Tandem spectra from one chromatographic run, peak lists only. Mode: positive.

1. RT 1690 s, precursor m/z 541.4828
(83.0140, 20)
(85.0740, 15)
(85.9641, 14)
(104.0470, 48)
(284.7960, 19)
(285.2600, 49)
(286.2321, 34)
(313.2581, 39)
(314.3230, 41)
(340.1821, 21)
(341.1431, 15)
(483.2240, 41)
(486.2180, 50)
(524.5660, 100)

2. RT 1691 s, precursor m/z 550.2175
(221.1230, 30)
(222.0441, 20)
(223.1120, 18)
(239.0511, 24)
(239.9821, 31)
(241.0220, 30)
(356.8370, 49)
(385.1411, 49)
(426.8190, 100)
(440.2150, 23)
(441.1771, 37)
(468.7480, 44)
(496.2751, 24)
(497.3701, 91)

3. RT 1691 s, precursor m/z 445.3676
(71.0290, 15)
(73.0250, 20)
(91.0601, 16)
(139.0150, 23)
(149.0300, 16)
(166.9901, 11)
(185.0771, 24)
(186.0650, 16)
(203.0831, 100)
(204.0840, 60)
(225.0410, 7)
(325.0040, 8)
(340.9890, 15)
(358.9800, 80)

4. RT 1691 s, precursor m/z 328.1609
(56.9851, 6)
(72.9580, 11)
(98.9501, 16)
(152.9550, 8)
(153.9910, 7)
(221.1261, 79)
(224.9601, 38)
(226.8380, 6)
(233.7630, 6)
(234.1611, 6)
(239.0721, 100)
(239.7361, 6)
(252.0291, 8)
(310.0770, 7)

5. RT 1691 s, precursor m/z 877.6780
(86.0430, 7)
(87.0460, 2)
(125.0410, 4)
(184.0621, 100)
(185.0560, 35)
(186.0900, 20)
(198.2550, 1)
(507.0191, 3)
(578.6050, 2)
(604.6340, 3)
(694.3720, 1)
(818.3790, 2)
(831.4340, 2)

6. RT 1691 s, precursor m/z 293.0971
(56.9570, 11)
(58.9571, 12)
(80.9930, 15)
(82.9630, 6)
(95.1210, 7)
(101.0300, 60)
(109.1251, 6)
(121.0780, 6)
(123.0340, 100)
(149.0040, 26)
(197.2100, 13)
(209.2211, 7)
(250.9640, 6)
(275.1460, 8)

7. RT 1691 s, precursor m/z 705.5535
(86.1190, 4)
(104.0931, 1)
(125.0020, 1)
(184.0300, 100)
(185.0410, 18)
(186.0950, 9)
(339.2280, 1)
(340.3281, 3)
(341.3190, 2)
(564.5750, 1)
(593.4580, 3)
(649.4320, 5)

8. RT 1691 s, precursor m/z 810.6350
(147.1250, 1)
(183.9180, 100)
(524.4401, 1)
(627.5731, 3)
(751.5931, 2)

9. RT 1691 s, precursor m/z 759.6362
(183.9350, 100)
(186.0300, 6)
(478.3810, 1)
(496.4040, 3)
(504.4710, 1)
(577.6130, 2)

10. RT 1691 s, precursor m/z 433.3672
(56.9460, 47)
(69.0060, 44)
(71.0860, 71)
(84.9741, 57)
(97.0290, 56)
(111.1070, 46)
(119.0991, 64)
(120.0520, 22)
(125.1370, 21)
(134.9680, 24)
(148.9790, 26)
(151.0430, 57)
(167.0381, 100)
(177.1020, 22)

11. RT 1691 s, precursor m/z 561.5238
(67.0400, 32)
(68.9871, 57)
(71.0281, 14)
(79.0710, 19)
(83.0170, 38)
(95.0390, 60)
(97.0731, 62)
(107.0340, 22)
(109.1321, 34)
(121.0930, 39)
(123.1370, 15)
(135.1490, 33)
(149.1580, 18)
(279.3140, 100)

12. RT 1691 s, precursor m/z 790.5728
(71.0161, 2)
(86.0611, 8)
(125.0100, 3)
(162.8750, 3)
(184.1140, 100)
(185.0940, 32)
(186.0390, 17)
(187.0850, 2)
(268.3270, 2)
(313.9641, 7)
(608.5601, 3)
(650.5381, 3)
(732.6090, 10)
(774.4271, 81)

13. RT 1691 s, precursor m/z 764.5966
(85.0751, 5)
(86.0370, 6)
(102.0780, 36)
(184.1320, 100)
(185.0930, 31)
(186.0741, 30)
(187.1080, 7)
(236.2420, 5)
(287.2460, 4)
(551.4680, 9)
(607.5500, 4)
(623.6230, 16)
(705.3850, 5)
(705.7130, 5)

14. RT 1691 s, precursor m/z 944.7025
(148.9591, 3)
(183.8310, 3)
(224.1991, 10)
(235.8430, 4)
(236.1720, 100)
(254.2930, 12)
(475.9901, 3)
(572.5150, 3)
(584.5870, 14)
(584.9310, 3)
(586.6420, 4)
(602.6530, 42)
(603.3000, 7)
(926.6040, 10)

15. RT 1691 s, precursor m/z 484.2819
(102.1320, 28)
(123.0440, 30)
(202.0770, 54)
(255.0010, 90)
(268.9801, 51)
(271.0040, 42)
(284.1310, 23)
(337.1071, 100)
(339.0530, 37)
(353.1180, 30)
(385.0700, 20)
(419.2101, 54)
(421.0740, 50)
(429.1920, 56)

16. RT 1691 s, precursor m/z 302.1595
(54.9350, 8)
(56.9540, 7)
(81.0530, 6)
(85.0220, 6)
(93.0861, 7)
(95.1071, 9)
(99.0330, 100)
(102.1180, 19)
(105.0190, 5)
(107.1400, 9)
(121.0541, 7)
(141.0500, 9)
(163.0891, 11)
(213.0891, 18)

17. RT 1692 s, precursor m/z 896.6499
(79.0490, 4)
(80.9540, 7)
(86.0901, 18)
(92.9560, 4)
(104.0400, 6)
(110.9730, 3)
(133.0770, 7)
(146.9961, 27)
(151.1531, 4)
(184.0410, 15)
(691.5740, 9)
(713.6350, 83)
(837.6680, 100)
(838.3370, 3)

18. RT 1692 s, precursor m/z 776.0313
(142.0531, 10)
(145.0901, 11)
(146.9220, 15)
(184.0240, 83)
(185.1070, 21)
(386.7601, 18)
(387.3250, 100)
(392.3491, 26)
(470.9300, 10)
(512.8480, 19)
(516.9200, 9)
(580.7711, 12)
(717.9180, 9)
(761.3481, 17)

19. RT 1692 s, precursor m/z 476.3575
(73.0151, 10)
(91.0480, 9)
(148.9610, 51)
(167.0921, 40)
(221.1550, 72)
(224.9780, 85)
(227.0370, 9)
(239.0461, 100)
(281.0880, 14)
(295.1291, 74)
(299.0050, 80)
(313.1631, 11)
(369.1360, 68)
(381.3630, 25)

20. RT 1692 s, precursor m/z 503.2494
(86.1120, 15)
(148.8970, 19)
(254.9930, 13)
(270.9040, 11)
(281.0820, 14)
(298.9690, 44)
(337.1080, 80)
(339.0350, 31)
(344.9500, 20)
(353.0471, 15)
(359.0600, 13)
(415.1190, 17)
(419.1560, 100)
(421.2220, 57)

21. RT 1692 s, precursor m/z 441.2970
(57.0150, 12)
(81.0400, 8)
(97.0970, 10)
(98.9771, 100)
(109.1141, 9)
(111.0511, 10)
(159.0340, 21)
(181.0851, 18)
(265.2621, 12)
(328.0260, 13)
(329.0710, 28)
(352.1330, 35)
(381.2290, 25)
(385.1880, 50)

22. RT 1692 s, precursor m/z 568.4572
(81.0980, 20)
(95.1260, 15)
(104.1040, 14)
(184.0070, 17)
(266.1680, 11)
(285.2650, 42)
(286.2410, 36)
(311.2670, 24)
(313.2870, 8)
(314.1561, 11)
(339.3950, 20)
(340.3971, 31)
(368.3070, 98)
(550.4941, 100)

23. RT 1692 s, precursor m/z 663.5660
(383.1591, 3)
(439.2770, 19)
(495.3300, 100)
(551.3640, 81)
(607.4500, 45)

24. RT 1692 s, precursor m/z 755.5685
(86.1031, 3)
(125.0240, 1)
(184.0791, 100)
(185.0430, 28)
(186.0480, 11)
(361.2510, 1)
(362.2900, 4)
(363.3281, 4)
(364.3550, 2)
(393.3090, 2)
(394.3181, 2)
(570.5850, 9)
(572.6030, 1)
(696.6091, 1)

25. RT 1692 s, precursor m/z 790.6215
(86.0881, 5)
(87.0680, 1)
(124.9781, 2)
(184.0880, 100)
(185.0350, 26)
(186.0100, 13)
(187.0590, 1)
(607.6260, 2)
(731.5870, 3)

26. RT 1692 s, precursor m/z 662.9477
(385.7060, 24)
(428.7990, 35)
(455.8690, 53)
(469.8750, 18)
(470.8321, 43)
(495.3741, 36)
(496.3720, 100)
(497.8491, 57)
(512.8710, 83)
(526.9301, 24)
(539.9291, 97)
(552.2971, 63)
(608.4111, 40)
(621.9550, 84)

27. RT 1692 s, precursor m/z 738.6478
(86.0040, 5)
(95.1030, 3)
(146.9410, 4)
(184.1100, 100)
(185.0800, 22)
(186.1071, 10)
(313.3470, 8)
(349.2231, 2)
(363.1980, 8)
(378.2740, 3)
(557.4800, 2)
(599.5180, 15)
(681.6360, 12)
(722.5270, 3)

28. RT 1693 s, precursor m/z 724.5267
(93.1180, 22)
(95.1330, 16)
(97.1251, 20)
(121.0400, 35)
(146.9800, 44)
(163.8850, 17)
(184.1170, 17)
(264.2350, 26)
(361.3370, 100)
(364.2321, 45)
(578.5860, 38)
(600.7000, 47)
(681.5700, 73)
(724.5180, 72)

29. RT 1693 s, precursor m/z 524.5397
(56.9680, 4)
(71.0471, 7)
(81.0000, 4)
(85.0990, 4)
(86.1101, 7)
(95.0921, 6)
(97.1161, 3)
(104.0490, 72)
(111.1261, 4)
(184.0930, 100)
(211.1610, 3)
(256.2361, 14)
(398.8160, 5)
(506.5310, 51)

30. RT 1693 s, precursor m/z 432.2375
(69.0561, 3)
(72.9561, 3)
(91.0301, 3)
(107.1100, 3)
(111.0201, 3)
(119.1301, 100)
(133.0640, 3)
(135.1240, 34)
(166.9680, 3)
(281.1571, 3)
(361.8400, 3)
(414.2650, 3)
(415.4370, 2)
(432.2371, 11)

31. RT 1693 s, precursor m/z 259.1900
(56.9011, 23)
(71.0270, 15)
(95.1200, 37)
(99.0510, 14)
(101.1051, 19)
(111.1071, 14)
(122.9940, 56)
(135.1660, 22)
(147.0281, 21)
(174.9341, 32)
(185.1171, 18)
(213.0811, 15)
(217.0980, 30)
(259.1880, 100)

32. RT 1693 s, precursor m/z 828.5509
(70.9470, 1)
(86.1031, 9)
(146.9560, 9)
(184.0350, 100)
(184.9630, 15)
(186.0310, 4)
(300.1530, 1)
(513.2811, 1)
(623.4891, 3)
(645.4990, 44)
(648.5820, 5)
(769.5450, 19)

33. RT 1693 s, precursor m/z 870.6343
(83.1120, 8)
(86.0961, 22)
(95.0500, 6)
(97.0370, 6)
(109.0640, 7)
(111.0760, 4)
(146.8951, 25)
(183.9951, 39)
(454.2731, 3)
(665.6450, 16)
(687.6470, 100)
(811.6470, 95)
(812.2810, 7)
(812.9260, 4)

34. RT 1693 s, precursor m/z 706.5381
(70.9930, 2)
(81.0581, 2)
(86.0370, 5)
(86.9880, 1)
(97.0560, 1)
(125.0991, 2)
(146.9001, 3)
(184.1071, 100)
(185.0210, 19)
(186.1590, 4)
(465.3940, 2)
(555.0840, 1)
(561.6220, 2)
(671.2670, 2)

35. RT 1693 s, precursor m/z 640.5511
(70.9311, 6)
(74.0340, 100)
(83.0970, 8)
(95.0430, 7)
(184.0331, 7)
(472.2891, 7)
(527.4930, 14)
(528.3190, 11)
(528.7030, 11)
(569.5341, 7)
(583.4001, 6)
(584.4210, 34)
(584.8210, 12)
(622.7021, 7)

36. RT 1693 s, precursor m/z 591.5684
(69.0140, 5)
(80.9680, 12)
(94.9340, 10)
(109.0210, 5)
(121.0680, 8)
(123.0941, 5)
(195.1180, 12)
(225.2430, 7)
(243.2921, 5)
(299.3151, 91)
(313.3501, 6)
(332.3500, 100)
(535.3870, 24)
(556.6040, 90)

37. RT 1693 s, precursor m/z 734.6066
(74.0410, 2)
(86.0210, 3)
(104.1220, 1)
(147.0380, 2)
(184.0880, 100)
(185.0641, 31)
(186.1570, 12)
(495.2640, 9)
(551.4041, 12)
(590.5110, 2)
(607.4490, 8)
(612.4870, 2)
(663.4720, 4)

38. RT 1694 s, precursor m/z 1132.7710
(262.7101, 10)
(264.2960, 100)
(265.0630, 7)
(282.0600, 7)
(379.0000, 5)
(486.1830, 4)
(598.5801, 7)
(610.6000, 25)
(628.5491, 67)
(628.9540, 12)
(693.6830, 5)
(757.6851, 6)
(775.4510, 4)
(781.6550, 5)

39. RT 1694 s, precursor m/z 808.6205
(125.0601, 2)
(146.9890, 10)
(183.9971, 100)
(185.0350, 2)
(603.5750, 8)
(625.6030, 24)
(749.6060, 11)

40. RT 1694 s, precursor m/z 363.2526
(56.9450, 40)
(70.8910, 3)
(81.0310, 3)
(83.1110, 3)
(85.0590, 5)
(94.9910, 3)
(102.0750, 3)
(120.9570, 5)
(123.0950, 7)
(148.9621, 100)
(202.0070, 3)
(251.0271, 30)
(307.0811, 9)
(345.1870, 5)

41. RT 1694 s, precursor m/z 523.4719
(68.9461, 2)
(71.0061, 3)
(83.0070, 2)
(86.1000, 6)
(95.0720, 2)
(111.1250, 2)
(183.9700, 100)
(256.2631, 10)
(258.0781, 2)
(268.2730, 39)
(286.3140, 6)
(341.0800, 2)
(447.2931, 3)
(506.4540, 38)

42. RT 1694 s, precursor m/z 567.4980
(81.0780, 18)
(95.0510, 10)
(97.0271, 10)
(123.0901, 18)
(183.9571, 16)
(285.2610, 35)
(286.2950, 27)
(311.3010, 31)
(313.2310, 22)
(314.2850, 27)
(339.2341, 11)
(340.3071, 36)
(368.3850, 89)
(550.5590, 100)

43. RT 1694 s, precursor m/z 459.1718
(72.9490, 25)
(149.1010, 46)
(158.9731, 100)
(167.0230, 40)
(168.0820, 26)
(221.1010, 40)
(222.1501, 28)
(224.9090, 49)
(225.9711, 46)
(239.2150, 35)
(239.9180, 28)
(299.0591, 38)
(299.9861, 67)
(383.3560, 73)

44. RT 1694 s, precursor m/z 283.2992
(54.9091, 12)
(57.0191, 3)
(69.0660, 2)
(71.0650, 1)
(83.0660, 2)
(85.1100, 1)
(88.1050, 38)
(95.0430, 1)
(97.0471, 1)
(111.1170, 1)
(121.1021, 1)
(142.0110, 100)
(265.2700, 1)

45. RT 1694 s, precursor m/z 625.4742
(167.0280, 17)
(221.1100, 28)
(222.0880, 22)
(225.0560, 35)
(239.0320, 45)
(240.0201, 29)
(295.1960, 26)
(296.1360, 15)
(299.0540, 16)
(300.0640, 14)
(339.3050, 32)
(457.2821, 14)
(513.3870, 88)
(569.4821, 100)

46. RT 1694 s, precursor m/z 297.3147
(54.9211, 23)
(56.9660, 28)
(69.0090, 10)
(70.9740, 14)
(72.9901, 23)
(80.9721, 13)
(91.1150, 24)
(93.1031, 11)
(95.0870, 11)
(97.0471, 11)
(225.0550, 29)
(226.1030, 15)
(226.9530, 100)
(282.9171, 15)

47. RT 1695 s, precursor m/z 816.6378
(86.0291, 6)
(125.0130, 2)
(146.9621, 3)
(184.1190, 100)
(185.1320, 25)
(186.0520, 12)
(611.6880, 1)
(633.5861, 6)
(757.5681, 11)

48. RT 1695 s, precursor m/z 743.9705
(184.1100, 100)
(185.1020, 17)
(384.7260, 8)
(412.8760, 22)
(427.7560, 8)
(454.7890, 11)
(469.9810, 9)
(496.8111, 24)
(511.6880, 15)
(512.0090, 20)
(526.0060, 7)
(538.9550, 42)
(578.9340, 9)
(620.8730, 40)

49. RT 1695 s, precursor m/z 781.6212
(86.0950, 21)
(87.0740, 3)
(95.0630, 2)
(146.9341, 37)
(184.0060, 100)
(184.9471, 16)
(576.6290, 25)
(597.4730, 10)
(598.0161, 2)
(598.5710, 100)
(640.6380, 2)
(721.5040, 4)
(722.5590, 52)
(781.6310, 37)

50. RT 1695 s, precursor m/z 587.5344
(67.0570, 54)
(69.0091, 84)
(81.0161, 100)
(83.0880, 46)
(93.0670, 41)
(95.0510, 92)
(97.0521, 66)
(119.1091, 23)
(121.0620, 48)
(133.0800, 39)
(135.1010, 31)
(305.3791, 43)
(314.2980, 29)
(552.5740, 68)

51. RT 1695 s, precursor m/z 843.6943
(86.0880, 9)
(146.9680, 26)
(184.0341, 100)
(185.0790, 6)
(186.0540, 3)
(307.2581, 7)
(659.4130, 3)
(659.7870, 4)
(660.5760, 37)
(783.6510, 3)
(784.2260, 3)
(784.6370, 72)
(785.1260, 5)
(843.6860, 21)

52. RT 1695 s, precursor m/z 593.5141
(81.0351, 15)
(82.9850, 15)
(95.0490, 16)
(109.1101, 10)
(111.1460, 10)
(121.1480, 16)
(123.1430, 9)
(135.0841, 14)
(219.1620, 9)
(237.2650, 9)
(265.1581, 10)
(311.3871, 42)
(339.2751, 46)
(575.4821, 100)

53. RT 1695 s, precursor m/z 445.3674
(72.9120, 20)
(91.0220, 16)
(99.0561, 100)
(149.0060, 13)
(167.0141, 12)
(203.0600, 17)
(204.1290, 17)
(205.1330, 11)
(225.0020, 12)
(269.1190, 6)
(341.8690, 8)
(358.8850, 25)
(359.4270, 6)
(359.9720, 68)

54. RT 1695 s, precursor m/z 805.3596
(86.0760, 10)
(146.9800, 20)
(184.0361, 32)
(328.3950, 43)
(361.3011, 4)
(496.3440, 5)
(551.4110, 5)
(552.3331, 9)
(600.5471, 7)
(608.3990, 10)
(621.5820, 11)
(622.5430, 100)
(746.5380, 38)
(788.3880, 12)

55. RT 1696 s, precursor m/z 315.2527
(54.9641, 33)
(56.9921, 47)
(69.0511, 19)
(71.0830, 35)
(81.0631, 38)
(91.0070, 40)
(92.0940, 24)
(121.1531, 45)
(139.1241, 100)
(148.9541, 37)
(185.0890, 23)
(203.0560, 72)
(225.0271, 18)
(226.0540, 31)

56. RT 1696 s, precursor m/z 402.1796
(99.0331, 100)
(100.0471, 32)
(166.9671, 28)
(171.0980, 24)
(221.0981, 40)
(222.0470, 49)
(225.0511, 72)
(226.0500, 84)
(239.0330, 51)
(239.9881, 74)
(295.0760, 22)
(296.1111, 100)
(300.0110, 45)
(314.0940, 27)

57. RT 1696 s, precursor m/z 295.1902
(56.9710, 6)
(72.9901, 24)
(74.9970, 1)
(90.9351, 21)
(95.0850, 1)
(109.0991, 1)
(137.1090, 1)
(221.1010, 2)
(221.9911, 1)
(225.1131, 100)
(226.9991, 18)
(228.9230, 1)
(249.0800, 2)
(277.0860, 1)

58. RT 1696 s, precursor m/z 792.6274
(86.0691, 6)
(125.0141, 2)
(146.9320, 2)
(184.0721, 100)
(185.0421, 19)
(185.9980, 19)
(186.9821, 4)
(262.2390, 9)
(314.3181, 5)
(315.3120, 7)
(609.6160, 2)
(651.6171, 4)
(733.6450, 6)
(775.3550, 2)

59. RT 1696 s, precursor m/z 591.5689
(67.0890, 8)
(68.9731, 7)
(80.9650, 9)
(104.1351, 9)
(121.0610, 7)
(149.0550, 7)
(299.3560, 79)
(300.2420, 72)
(332.3730, 68)
(333.3921, 100)
(483.8170, 7)
(536.4410, 9)
(556.4590, 12)
(557.6310, 94)

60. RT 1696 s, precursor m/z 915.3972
(86.0780, 94)
(88.0651, 80)
(184.0020, 59)
(228.7830, 48)
(310.0220, 53)
(339.2290, 56)
(354.9210, 50)
(356.9651, 56)
(359.8291, 100)
(427.9060, 91)
(647.4420, 62)
(771.4920, 51)
(772.4700, 47)
(895.4570, 47)

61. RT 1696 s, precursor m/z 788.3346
(87.8661, 15)
(106.0790, 2)
(127.1141, 3)
(184.0330, 100)
(186.0381, 3)
(496.4260, 1)
(504.3610, 3)
(506.4490, 3)
(524.4561, 7)
(605.6830, 4)

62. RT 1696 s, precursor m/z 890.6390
(86.0450, 22)
(184.0110, 100)
(262.1690, 57)
(264.1630, 11)
(268.9801, 9)
(283.8841, 9)
(285.8000, 11)
(286.1090, 9)
(504.4050, 27)
(506.3461, 14)
(524.2761, 12)
(580.4120, 18)
(630.5251, 11)
(792.5690, 10)

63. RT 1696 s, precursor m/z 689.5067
(183.7760, 3)
(184.1111, 66)
(331.1050, 1)
(387.3680, 15)
(409.1381, 1)
(443.2890, 12)
(465.2910, 14)
(521.3591, 74)
(576.9680, 2)
(577.4200, 97)
(578.0530, 5)
(578.6061, 1)
(633.4990, 100)
(634.5571, 2)

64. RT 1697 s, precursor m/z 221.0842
(57.0000, 6)
(73.0180, 26)
(74.9621, 8)
(91.0871, 27)
(93.0150, 13)
(95.0230, 5)
(107.1330, 5)
(121.0880, 4)
(123.0700, 3)
(139.0940, 4)
(148.9740, 100)
(177.0600, 10)
(205.1180, 4)
(209.0070, 10)

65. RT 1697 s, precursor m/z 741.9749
(184.0580, 100)
(185.0760, 37)
(186.0500, 20)
(299.0781, 8)
(409.7040, 8)
(425.7471, 10)
(452.7560, 11)
(494.3410, 8)
(494.7650, 30)
(509.6880, 16)
(510.0230, 10)
(536.9070, 28)
(576.7540, 10)
(618.8851, 28)

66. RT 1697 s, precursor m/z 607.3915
(81.0690, 1)
(95.0640, 1)
(123.1370, 1)
(220.9820, 1)
(225.0681, 2)
(239.0680, 2)
(267.1790, 1)
(383.1640, 5)
(439.2281, 26)
(495.3490, 100)
(551.3770, 42)

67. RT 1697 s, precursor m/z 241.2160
(54.9740, 76)
(69.0230, 76)
(81.0111, 36)
(83.0801, 68)
(95.0980, 46)
(97.0820, 100)
(105.1050, 34)
(111.0870, 47)
(114.1200, 34)
(123.1200, 40)
(135.1181, 38)
(139.0331, 43)
(184.9861, 57)
(223.2350, 85)

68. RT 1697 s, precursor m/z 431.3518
(56.9900, 21)
(71.0700, 13)
(72.9880, 26)
(91.0721, 17)
(95.0640, 17)
(150.9250, 26)
(165.0271, 33)
(166.9261, 100)
(206.9991, 17)
(291.2861, 12)
(312.9880, 14)
(359.9901, 20)
(360.9460, 49)
(413.3630, 16)

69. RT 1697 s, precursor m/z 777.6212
(86.1190, 9)
(146.8990, 20)
(184.0611, 100)
(185.0350, 20)
(186.0340, 6)
(385.2191, 9)
(386.3330, 24)
(393.2650, 5)
(572.5811, 10)
(594.6080, 23)
(653.4100, 6)
(653.7840, 5)
(718.5620, 12)
(760.3540, 8)

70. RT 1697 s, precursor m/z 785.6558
(183.9980, 100)
(186.0440, 2)
(502.3420, 1)
(524.4370, 3)
(603.5650, 2)

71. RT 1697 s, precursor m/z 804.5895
(86.0871, 15)
(146.9890, 23)
(184.0231, 43)
(203.1111, 4)
(313.3400, 6)
(361.2520, 19)
(444.4120, 9)
(495.2760, 9)
(551.3281, 12)
(599.4921, 12)
(607.4450, 8)
(621.5391, 100)
(663.6180, 6)
(745.5250, 40)

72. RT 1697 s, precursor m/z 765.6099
(86.0981, 5)
(124.9770, 2)
(184.1100, 100)
(185.0891, 38)
(186.1100, 27)
(187.0600, 3)

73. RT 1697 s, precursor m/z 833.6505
(86.0530, 17)
(87.0090, 2)
(125.0080, 2)
(146.8920, 16)
(184.0870, 58)
(185.0661, 7)
(341.2430, 2)
(490.2901, 2)
(610.6121, 1)
(628.5281, 9)
(649.6190, 10)
(650.2350, 2)
(650.6390, 100)
(774.6390, 44)

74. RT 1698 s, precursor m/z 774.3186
(146.9750, 14)
(184.0170, 100)
(185.0020, 9)
(186.0710, 6)
(314.2950, 5)
(315.3240, 17)
(316.3460, 15)
(384.7590, 5)
(385.3670, 19)
(392.2550, 5)
(571.6230, 10)
(592.5341, 5)
(593.5740, 23)
(717.5220, 16)

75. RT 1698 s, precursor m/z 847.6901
(86.0061, 6)
(95.0570, 1)
(111.0670, 1)
(125.0131, 3)
(146.9980, 6)
(184.0331, 100)
(184.9630, 9)
(570.5870, 2)
(642.6411, 3)
(663.5190, 1)
(664.5840, 10)
(685.3071, 2)
(788.5670, 13)
(789.0391, 1)

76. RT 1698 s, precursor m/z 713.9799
(356.8391, 24)
(384.7240, 85)
(399.8570, 20)
(426.8630, 89)
(468.6890, 24)
(469.0221, 39)
(483.9100, 29)
(510.9630, 100)
(514.9120, 47)
(536.8441, 26)
(542.9091, 37)
(578.8920, 61)
(591.9470, 32)
(606.0270, 42)

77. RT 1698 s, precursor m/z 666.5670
(73.9981, 10)
(100.1320, 6)
(184.1250, 5)
(441.1870, 4)
(496.2770, 8)
(497.3411, 13)
(498.3640, 16)
(542.4630, 9)
(553.1890, 5)
(553.5001, 5)
(554.4220, 32)
(610.5170, 18)
(648.6080, 9)
(666.5740, 100)

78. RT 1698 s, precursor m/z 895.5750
(86.0620, 24)
(146.9580, 32)
(184.0960, 14)
(326.0550, 4)
(506.1851, 5)
(605.5630, 38)
(626.3980, 4)
(627.5960, 84)
(628.0830, 11)
(751.6061, 75)
(752.0250, 4)
(810.5610, 100)
(811.0120, 9)
(860.0610, 4)

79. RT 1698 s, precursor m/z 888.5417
(86.1190, 19)
(95.0820, 16)
(184.0950, 84)
(268.1210, 98)
(283.9740, 100)
(322.0430, 15)
(342.3750, 9)
(502.3510, 18)
(560.1910, 7)
(573.2001, 9)
(605.6000, 49)
(627.7501, 7)
(628.6010, 16)
(632.4370, 27)

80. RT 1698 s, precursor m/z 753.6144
(86.0571, 5)
(87.0500, 1)
(125.0210, 2)
(184.1440, 100)
(185.0470, 28)
(186.0930, 11)
(570.5950, 9)

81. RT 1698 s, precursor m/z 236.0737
(55.9570, 11)
(57.0041, 46)
(58.0500, 18)
(58.9530, 8)
(77.0020, 9)
(95.0631, 53)
(102.1250, 9)
(104.0510, 14)
(105.1070, 6)
(108.9770, 6)
(141.0040, 59)
(179.1160, 20)
(179.9890, 43)
(219.0120, 100)

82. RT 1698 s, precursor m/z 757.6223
(183.9900, 100)
(496.4341, 2)
(575.5480, 1)

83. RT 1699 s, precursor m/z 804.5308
(86.1100, 14)
(95.0660, 5)
(146.9700, 25)
(184.1060, 42)
(313.1940, 5)
(361.2671, 15)
(444.4140, 11)
(495.2460, 9)
(551.3251, 12)
(599.5430, 13)
(607.4730, 10)
(621.5560, 100)
(663.4501, 8)
(745.5411, 33)

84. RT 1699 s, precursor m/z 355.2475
(56.9510, 9)
(73.0691, 68)
(83.0591, 4)
(91.0230, 58)
(94.9881, 5)
(112.9810, 4)
(165.0240, 4)
(179.0270, 4)
(221.1661, 5)
(249.2141, 11)
(267.1370, 10)
(268.9620, 17)
(277.0500, 7)
(284.9780, 100)

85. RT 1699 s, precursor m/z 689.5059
(184.0710, 62)
(185.0231, 6)
(388.2240, 9)
(443.1031, 7)
(444.2800, 11)
(466.1851, 11)
(521.4260, 21)
(522.3370, 56)
(522.7220, 6)
(577.4390, 19)
(578.4611, 100)
(579.0090, 7)
(633.4690, 6)
(634.4921, 87)

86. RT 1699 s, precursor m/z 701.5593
(95.0780, 5)
(96.9861, 5)
(184.0580, 100)
(185.0050, 16)
(266.2191, 5)
(279.3321, 4)
(311.1350, 9)
(313.2940, 34)
(339.3040, 72)
(364.3080, 18)
(390.1640, 4)
(539.5880, 4)
(561.5051, 5)
(578.7230, 4)

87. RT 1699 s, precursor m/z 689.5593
(86.0640, 2)
(184.1210, 49)
(387.2401, 12)
(409.2170, 2)
(443.3500, 13)
(465.2401, 15)
(499.1870, 4)
(520.8961, 1)
(521.3660, 66)
(522.0410, 1)
(576.8721, 1)
(577.4340, 100)
(633.5470, 86)
(689.5570, 8)

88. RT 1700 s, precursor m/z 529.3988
(86.0800, 5)
(102.1410, 4)
(104.0881, 71)
(124.9850, 1)
(184.0260, 100)
(184.9951, 1)
(258.0680, 4)
(346.3150, 4)
(452.3350, 1)
(511.4840, 18)

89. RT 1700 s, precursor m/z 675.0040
(354.8551, 22)
(382.7491, 53)
(397.9520, 15)
(398.8620, 21)
(424.7200, 46)
(425.1640, 14)
(439.7461, 23)
(466.9930, 40)
(481.7570, 18)
(508.8070, 61)
(509.2100, 20)
(523.9270, 45)
(550.9921, 100)
(583.0251, 15)

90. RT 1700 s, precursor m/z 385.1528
(73.0540, 23)
(91.0270, 25)
(149.0790, 26)
(167.0600, 28)
(221.2251, 23)
(223.0811, 56)
(225.0940, 82)
(226.0270, 48)
(226.9980, 100)
(229.0160, 22)
(239.1111, 20)
(241.0350, 46)
(300.9880, 33)
(330.9910, 32)

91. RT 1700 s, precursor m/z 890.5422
(86.1040, 14)
(184.0620, 100)
(241.9921, 13)
(281.9870, 18)
(285.9400, 27)
(504.3851, 28)
(506.3180, 27)
(524.1960, 15)
(580.1411, 10)
(580.4810, 12)
(605.5660, 7)
(607.5870, 9)
(634.4650, 8)
(844.5880, 7)

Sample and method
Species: Homo sapiens
MS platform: Orbitrap Eclipse
Method: MS/MS in quadrupole linear ion trap
Material: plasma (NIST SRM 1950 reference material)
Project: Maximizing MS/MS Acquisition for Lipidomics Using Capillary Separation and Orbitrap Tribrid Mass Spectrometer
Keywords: lipidomics, nanoLC, tribrid instrument
Repository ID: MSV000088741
